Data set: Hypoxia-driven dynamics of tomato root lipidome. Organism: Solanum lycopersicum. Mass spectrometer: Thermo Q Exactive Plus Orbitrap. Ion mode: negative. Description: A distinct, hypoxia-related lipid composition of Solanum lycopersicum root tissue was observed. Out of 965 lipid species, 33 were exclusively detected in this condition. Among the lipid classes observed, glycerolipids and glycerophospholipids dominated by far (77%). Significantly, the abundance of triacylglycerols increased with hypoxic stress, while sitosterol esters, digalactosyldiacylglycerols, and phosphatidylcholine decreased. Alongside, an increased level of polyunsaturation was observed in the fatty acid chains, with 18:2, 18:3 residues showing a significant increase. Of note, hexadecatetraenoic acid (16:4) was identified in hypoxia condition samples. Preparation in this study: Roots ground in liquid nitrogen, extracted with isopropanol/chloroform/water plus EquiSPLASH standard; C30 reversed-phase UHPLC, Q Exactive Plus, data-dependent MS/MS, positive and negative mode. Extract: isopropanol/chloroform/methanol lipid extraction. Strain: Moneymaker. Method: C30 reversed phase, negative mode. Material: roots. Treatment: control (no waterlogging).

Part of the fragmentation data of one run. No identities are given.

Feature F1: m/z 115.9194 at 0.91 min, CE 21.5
mz,intensity
70.4604,20
99.9244,100
115.9194,999

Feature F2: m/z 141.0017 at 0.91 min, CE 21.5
mz,intensity
98.9543,923
98.9626,172
141.0014,999

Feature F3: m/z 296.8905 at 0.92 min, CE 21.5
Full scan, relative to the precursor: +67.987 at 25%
mz,intensity
61.9868,40
92.9265,999
94.9236,240
96.9207,56
102.9554,510
134.0459,249
160.9144,83
212.8388,40
228.9026,78
261.1344,121

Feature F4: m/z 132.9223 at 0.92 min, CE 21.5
mz,intensity
100.9320,62
115.9193,999
132.9221,195

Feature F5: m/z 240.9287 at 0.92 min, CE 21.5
mz,intensity
57.0331,53
85.0280,74
92.9266,73
99.0074,114
104.9524,559
111.0074,71
112.9854,52
129.0181,999
142.9975,87
173.0082,350
191.0190,600
205.0348,490
208.9853,132

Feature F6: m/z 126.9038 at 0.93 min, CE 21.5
mz,intensity
70.0772,8
70.0815,15
83.0487,7
126.9037,999

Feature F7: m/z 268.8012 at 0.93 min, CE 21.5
mz,intensity
92.9265,209
94.9235,140
129.0180,100
150.8856,85
152.8826,126
173.0081,44
210.8416,72
211.0178,64
225.1492,999
233.0665,86
251.1289,86

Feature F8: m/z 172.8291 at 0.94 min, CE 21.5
mz,intensity
57.0331,72
69.0331,14
71.0123,53
73.0280,19
83.0123,14
96.9586,26
99.0073,76
104.9525,111
111.0075,18
111.0801,24
112.9867,65
142.9974,81
155.0700,17
172.8298,999

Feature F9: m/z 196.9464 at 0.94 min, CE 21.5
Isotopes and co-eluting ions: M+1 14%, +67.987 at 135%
mz,intensity
112.9843,999
139.0058,560
153.0911,114
165.0183,153

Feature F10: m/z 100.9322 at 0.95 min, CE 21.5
mz,intensity
73.0281,13
91.8932,11
100.9321,999

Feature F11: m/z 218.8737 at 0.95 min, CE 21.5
mz,intensity
57.0331,213
71.0124,93
73.0280,59
85.0280,214
88.0389,769
92.9265,938
99.0073,624
111.0073,254
112.9866,153
129.0180,999
146.0811,166
150.8855,56
163.0324,60
173.0083,313

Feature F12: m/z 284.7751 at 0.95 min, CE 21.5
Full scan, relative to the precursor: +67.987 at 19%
mz,intensity
92.9265,999
94.9236,498
101.0595,120
110.9743,227
115.0750,97
125.0593,114
148.9486,75
150.8854,262
152.8826,428
163.0324,88
210.8421,269
211.0184,175
241.1448,287
267.1598,93

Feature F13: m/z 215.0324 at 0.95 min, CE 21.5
mz,intensity
94.9236,87
99.0435,55
115.0389,64
131.0604,88
135.0094,80
145.0495,168
151.0039,48
153.0910,271
154.9177,88
156.9140,71
171.1016,59
179.0276,999
197.0812,146
215.0338,70

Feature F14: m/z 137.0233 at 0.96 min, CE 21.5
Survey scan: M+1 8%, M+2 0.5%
mz,intensity
93.0331,619
137.0232,999

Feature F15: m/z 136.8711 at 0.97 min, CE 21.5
mz,intensity
93.0331,999
136.8710,62

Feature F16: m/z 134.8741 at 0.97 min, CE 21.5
mz,intensity
99.9244,23
107.0343,17
117.9175,38
134.8741,999

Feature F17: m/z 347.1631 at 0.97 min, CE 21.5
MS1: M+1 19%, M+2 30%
mz,intensity
68.9940,58
112.9842,999
163.0325,730
165.0277,131
173.0806,52
177.0109,50
209.0377,49
210.8411,63
245.0388,88
245.0751,55
279.1274,178
283.1546,57
301.1658,521
319.1114,57

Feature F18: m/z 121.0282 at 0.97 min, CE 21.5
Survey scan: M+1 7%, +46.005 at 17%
mz,intensity
121.0282,999
121.0693,5

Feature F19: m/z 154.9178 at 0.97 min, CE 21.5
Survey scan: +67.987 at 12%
mz,intensity
94.9236,52
96.9587,999
110.9417,306
154.9178,67

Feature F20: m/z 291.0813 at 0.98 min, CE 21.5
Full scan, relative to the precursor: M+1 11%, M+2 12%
mz,intensity
163.0325,999
219.0956,137
247.0912,94
247.1311,72
273.1107,50
291.0827,160

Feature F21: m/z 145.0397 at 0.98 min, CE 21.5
mz,intensity
59.0123,9
83.0487,29
99.0801,176
100.9128,116
100.9322,40
101.0593,82
115.9193,126
116.9194,7
117.0349,13
145.0394,999

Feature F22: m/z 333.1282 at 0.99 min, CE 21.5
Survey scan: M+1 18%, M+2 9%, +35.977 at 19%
mz,intensity
112.9843,16
147.0553,55
162.0242,18
163.0325,293
271.1457,14
287.1225,14
305.1330,99
333.1281,999

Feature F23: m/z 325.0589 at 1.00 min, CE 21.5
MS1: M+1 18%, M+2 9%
mz,intensity
104.9526,19
144.9028,29
145.0284,133
162.0247,255
163.0319,145
171.1018,12
187.0397,12
188.8932,23
253.0803,42
289.1816,12
307.1910,16
325.0589,999

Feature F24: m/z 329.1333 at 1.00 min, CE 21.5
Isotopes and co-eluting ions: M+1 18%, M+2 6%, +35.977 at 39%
mz,intensity
163.0325,999
329.1317,42

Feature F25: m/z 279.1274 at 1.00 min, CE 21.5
mz,intensity
57.0331,32
85.0280,51
96.9585,19
99.0073,87
111.0074,40
129.0181,274
163.0328,16
173.0081,66
197.9503,21
198.9534,49
199.9462,42
211.0178,34
219.0143,19
279.1272,999

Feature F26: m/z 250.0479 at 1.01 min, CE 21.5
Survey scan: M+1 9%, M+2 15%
mz,intensity
57.9742,51
162.0246,52
163.0325,10
165.9781,21
174.1024,6
179.9942,10
204.1238,11
207.0051,11
222.0049,12
250.0477,999

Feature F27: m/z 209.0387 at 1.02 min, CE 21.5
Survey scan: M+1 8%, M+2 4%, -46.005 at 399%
mz,intensity
149.0234,96
163.0197,67
164.8838,52
178.0197,108
179.0276,999
209.0385,765

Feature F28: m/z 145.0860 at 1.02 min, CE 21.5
mz,intensity
83.0488,31
99.0801,692
100.9128,108
100.9322,79
101.0593,96
115.9194,183
145.0858,999

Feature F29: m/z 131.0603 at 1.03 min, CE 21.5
mz,intensity
59.0123,5
85.0644,95
87.0438,12
100.9321,11
113.0595,6
113.9248,9
115.9194,30
131.0604,999

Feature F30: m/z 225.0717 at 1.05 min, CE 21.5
mz,intensity
59.0123,11
71.0273,9
89.0229,20
94.9346,29
165.0183,10
169.0081,15
179.0276,21
181.0661,14
181.1223,26
188.9101,9
195.0227,13
207.1032,12
207.1384,64
225.0719,999

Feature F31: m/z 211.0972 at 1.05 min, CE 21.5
mz,intensity
131.0601,97
167.1068,999
181.0229,160
211.0970,464

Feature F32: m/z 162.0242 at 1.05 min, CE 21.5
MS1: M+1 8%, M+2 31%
mz,intensity
57.9745,57
88.0076,13
102.9307,18
116.0228,24
116.9196,15
117.9180,24
117.9274,74
118.9248,26
118.9911,13
119.0489,26
131.0601,70
143.9238,32
148.0094,14
162.0248,999

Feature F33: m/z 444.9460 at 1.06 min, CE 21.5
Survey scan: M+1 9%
mz,intensity
96.9585,6
112.9842,27
118.9929,10
149.0597,6
163.0325,125
165.9780,39
167.9740,6
306.2155,20
357.1635,5
380.2523,7
399.0370,43
444.9456,999

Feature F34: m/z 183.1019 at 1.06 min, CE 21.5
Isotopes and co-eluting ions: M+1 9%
mz,intensity
138.8687,221
139.1116,999
183.1018,359

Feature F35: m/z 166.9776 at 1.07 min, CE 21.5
mz,intensity
57.9746,8
135.0091,8
166.9811,999

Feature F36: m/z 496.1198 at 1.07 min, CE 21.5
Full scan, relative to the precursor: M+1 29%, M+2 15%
mz,intensity
163.0325,146
165.9781,999

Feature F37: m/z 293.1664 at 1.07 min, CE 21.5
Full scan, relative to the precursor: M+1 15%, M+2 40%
mz,intensity
112.9843,13
163.0327,19
165.0282,10
221.1543,33
236.1051,57
275.1659,14
293.1663,999

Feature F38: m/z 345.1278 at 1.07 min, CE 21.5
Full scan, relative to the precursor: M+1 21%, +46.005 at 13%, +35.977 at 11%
mz,intensity
163.0325,999
209.0386,49
245.0752,52
301.1382,365
345.1284,142

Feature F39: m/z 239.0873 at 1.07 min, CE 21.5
mz,intensity
83.0124,11
94.9345,25
96.9586,8
151.1117,18
167.1063,11
169.0084,22
181.0240,10
183.0248,7
195.0849,7
195.1021,12
195.1383,137
211.0178,57
221.1548,8
239.0880,999

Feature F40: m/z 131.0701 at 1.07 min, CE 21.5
mz,intensity
59.0123,56
71.0235,76
85.0644,595
87.0436,113
99.9244,167
100.9321,73
113.9249,264
115.9194,195
131.0701,999

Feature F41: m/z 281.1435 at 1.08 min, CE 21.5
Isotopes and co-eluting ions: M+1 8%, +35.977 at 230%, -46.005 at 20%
mz,intensity
96.9585,12
162.0249,29
200.9496,5
224.0687,7
237.1490,18
237.1852,12
249.1137,6
253.0806,70
263.1655,7
281.1440,999

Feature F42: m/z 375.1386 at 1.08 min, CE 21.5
mz,intensity
162.0243,52
163.0325,999
202.9568,86
203.9645,48
220.9672,46
235.9548,70
329.1329,48
331.1348,40
347.0147,145

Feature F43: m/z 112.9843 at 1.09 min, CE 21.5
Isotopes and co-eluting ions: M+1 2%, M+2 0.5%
mz,intensity
68.9942,999
112.9843,93

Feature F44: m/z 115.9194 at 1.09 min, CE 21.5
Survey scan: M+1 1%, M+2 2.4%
mz,intensity
69.9205,22
99.9243,114
115.9194,999

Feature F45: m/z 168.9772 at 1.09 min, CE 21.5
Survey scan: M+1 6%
mz,intensity
70.0666,11
71.0487,10
125.0959,261
168.9772,999

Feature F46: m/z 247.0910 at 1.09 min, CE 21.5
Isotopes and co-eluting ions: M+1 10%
mz,intensity
147.0553,140
162.0246,175
163.0325,842
185.1080,35
205.0436,34
219.0609,119
219.0955,402
247.0911,999

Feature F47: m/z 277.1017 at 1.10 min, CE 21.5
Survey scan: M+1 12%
mz,intensity
163.0325,441
197.9505,211
233.1115,999
277.1022,277

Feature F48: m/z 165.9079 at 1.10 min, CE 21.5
mz,intensity
57.9745,650
70.0223,720
134.0058,999
165.9087,521

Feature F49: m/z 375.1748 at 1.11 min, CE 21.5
mz,intensity
162.0241,18
163.0325,344
202.9569,24
235.9547,19
347.0151,36
375.1749,999

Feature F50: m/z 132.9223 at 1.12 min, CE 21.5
mz,intensity
100.9322,100
115.9193,999
116.9196,52
132.9222,182

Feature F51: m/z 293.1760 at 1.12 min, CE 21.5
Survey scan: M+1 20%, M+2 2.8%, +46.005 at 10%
mz,intensity
71.0130,75
220.1464,90
221.1542,661
236.1051,999

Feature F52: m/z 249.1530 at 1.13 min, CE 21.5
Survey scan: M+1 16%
mz,intensity
57.9742,13
79.9566,16
112.9841,9
147.0550,6
154.9727,8
162.0246,15
163.0326,32
164.0204,11
165.0282,37
165.9782,20
205.1228,8
205.1593,7
221.0906,20
249.1527,999

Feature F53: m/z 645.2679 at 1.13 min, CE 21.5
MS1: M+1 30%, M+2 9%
mz,intensity
163.0323,94
165.9784,41
315.1274,999

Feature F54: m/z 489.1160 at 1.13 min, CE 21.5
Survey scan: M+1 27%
mz,intensity
68.9941,43
100.9322,205
112.9842,338
115.9194,458
158.9745,999
163.0325,611
165.9779,94

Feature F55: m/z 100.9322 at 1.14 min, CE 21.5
mz,intensity
99.9243,286
100.8982,7
100.9247,272
100.9322,999
100.9638,6
101.0225,5
101.0593,18

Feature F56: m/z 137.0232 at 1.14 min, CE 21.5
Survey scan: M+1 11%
mz,intensity
93.0331,891
137.0233,999

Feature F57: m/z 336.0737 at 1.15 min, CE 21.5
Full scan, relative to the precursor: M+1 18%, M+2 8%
mz,intensity
134.0057,108
150.0008,284
165.9781,134
274.0909,63
308.0786,999
336.0731,55

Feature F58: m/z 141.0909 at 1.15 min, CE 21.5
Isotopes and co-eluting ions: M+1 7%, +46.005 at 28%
mz,intensity
99.0800,66
123.0801,10
141.0909,999

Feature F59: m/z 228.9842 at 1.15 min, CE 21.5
mz,intensity
59.0123,5
98.9300,6
129.0543,38
145.0397,20
146.0476,31
165.0215,51
182.9875,11
183.1024,15
185.1541,40
187.0326,9
201.0484,13
211.1337,42
228.9841,999

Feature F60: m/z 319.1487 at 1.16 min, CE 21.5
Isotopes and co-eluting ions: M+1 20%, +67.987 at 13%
mz,intensity
57.0330,7
157.0858,27
162.0238,12
163.0325,156
165.0282,15
165.9781,54
178.0992,7
235.1343,19
257.1911,33
259.0912,7
275.2014,20
301.1383,34
301.1809,68
319.1485,999
